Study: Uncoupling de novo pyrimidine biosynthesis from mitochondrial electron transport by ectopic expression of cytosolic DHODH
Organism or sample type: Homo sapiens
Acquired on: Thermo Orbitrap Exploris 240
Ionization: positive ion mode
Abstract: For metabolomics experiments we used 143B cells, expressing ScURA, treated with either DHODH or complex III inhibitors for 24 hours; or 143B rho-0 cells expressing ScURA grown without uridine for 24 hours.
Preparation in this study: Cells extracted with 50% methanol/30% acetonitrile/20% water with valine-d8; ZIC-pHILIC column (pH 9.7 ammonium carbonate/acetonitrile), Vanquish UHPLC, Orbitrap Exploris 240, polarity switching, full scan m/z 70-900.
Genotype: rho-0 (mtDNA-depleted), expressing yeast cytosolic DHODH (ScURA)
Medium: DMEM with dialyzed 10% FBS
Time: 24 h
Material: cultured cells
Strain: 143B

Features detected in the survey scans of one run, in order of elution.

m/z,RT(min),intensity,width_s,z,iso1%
147.068,7.52,5.1e5,12,-,-
315.127,7.52,2.6e5,11,-,-
155.154,7.52,1.5e5,13,-,-
132.098,7.53,6.3e5,6,-,-
147.083,7.53,5.4e5,18,-,-
147.066,7.53,4.8e5,8,-,-
147.085,7.53,4.5e5,8,-,-
147.087,7.53,4.1e5,15,-,-
151.048,7.53,3.9e5,13,-,-
152.032,7.53,3.7e5,9,-,-
185.032,7.53,3.5e5,11,-,-
477.162,7.53,1.7e5,9,-,-
175.096,7.53,1.5e5,17,-,-
371.047,7.53,1.5e5,6,-,-
470.261,7.53,1.2e5,10,-,-
215.094,7.53,1.1e5,18,-,-
147.071,7.55,1.0e6,12,-,-
495.134,7.55,3.6e5,8,-,-
130.055,7.55,2.5e5,9,-,-
170.062,7.55,2.5e5,11,-,-
178.107,7.55,1.6e5,68,-,-
351.061,7.55,1.3e5,4,-,-
147.082,7.56,9.3e5,15,1,14
130.053,7.56,9.2e5,13,-,-
147.069,7.56,6.1e5,7,-,-
251.070,7.56,1.9e5,11,-,-
130.057,7.56,1.5e5,12,-,-
349.065,7.58,3.7e5,6,-,-
333.063,7.58,3.5e5,14,-,-
244.023,7.58,3.4e5,9,-,-
497.130,7.58,2.2e5,7,-,-
686.098,7.60,4.6e5,19,-,-
278.171,7.60,4.5e5,10,-,-
510.080,7.60,1.2e5,12,-,-
123.055,7.61,1.0e6,6,-,-
171.076,7.61,8.0e5,13,-,-
133.099,7.61,7.5e5,7,-,-
97.065,7.61,3.9e5,11,-,-
69.070,7.61,3.9e5,5,-,-
215.139,7.61,1.8e5,7,-,-
795.211,7.61,1.5e5,8,-,-
96.081,7.63,7.0e5,11,-,-
325.179,7.63,5.1e5,17,-,-
118.065,7.63,2.9e5,11,-,-
172.097,7.63,2.8e5,12,-,-
73.791,7.64,5.7e5,12,-,-
542.068,7.64,2.4e5,11,-,-
132.110,7.64,2.2e5,14,-,-
428.036,7.64,1.6e5,5,-,-
73.902,7.64,1.2e5,13,-,-
332.562,7.66,1.2e6,16,1,16
79.054,7.66,3.0e5,12,-,-
130.054,7.66,2.9e5,14,-,-
345.186,7.66,2.5e5,14,-,-
77.022,7.66,2.3e5,12,-,-
308.279,7.66,1.8e5,17,-,-
343.183,7.66,1.2e5,13,-,-
226.927,7.67,3.2e5,17,-,-
454.160,7.67,3.0e5,8,-,-
312.165,7.67,1.2e5,14,-,-
73.065,7.69,1.7e5,10,-,-
272.258,7.69,1.3e5,10,-,-
371.315,7.69,1.0e5,11,-,-
213.101,7.69,9.0e4,7,-,-
133.099,7.70,7.3e5,6,-,-
146.092,7.70,6.8e5,8,-,-
439.186,7.70,2.5e5,8,-,-
177.033,7.70,2.4e5,18,-,-
80.049,7.70,2.0e5,17,-,-
241.216,7.70,1.9e5,9,-,-
220.081,7.70,1.7e5,7,-,-
166.107,7.70,1.3e5,10,-,-
99.055,7.70,1.1e5,8,-,-
308.081,7.72,9.3e5,5,-,-
613.159,7.72,8.6e5,3,-,-
306.075,7.72,4.4e5,12,-,-
289.049,7.72,2.7e5,12,-,-
308.109,7.72,2.2e5,9,-,-
370.234,7.72,2.2e5,11,-,-
310.129,7.72,2.1e5,8,-,-
350.290,7.72,1.6e5,8,-,-
386.068,7.72,1.5e5,11,-,-
286.151,7.72,1.5e5,8,-,-
245.059,7.72,1.4e5,11,-,-
252.144,7.72,1.4e5,18,-,-
150.112,7.72,1.2e5,9,-,-
299.258,7.72,9.5e4,9,-,-
89.060,7.72,8.1e4,13,-,-
95.060,7.72,6.9e4,5,-,-
308.100,7.73,7.5e5,7,-,-
233.059,7.73,4.9e5,10,-,-
77.023,7.73,4.6e5,10,-,-
308.106,7.73,3.6e5,13,-,-
86.096,7.73,2.1e5,12,-,-
225.196,7.73,1.1e5,11,-,-
130.086,7.73,1.0e5,11,-,-
179.048,7.75,8.5e5,12,-,-
144.982,7.75,5.0e5,9,-,-
76.021,7.75,3.9e5,10,-,-
291.064,7.75,1.7e5,11,-,-
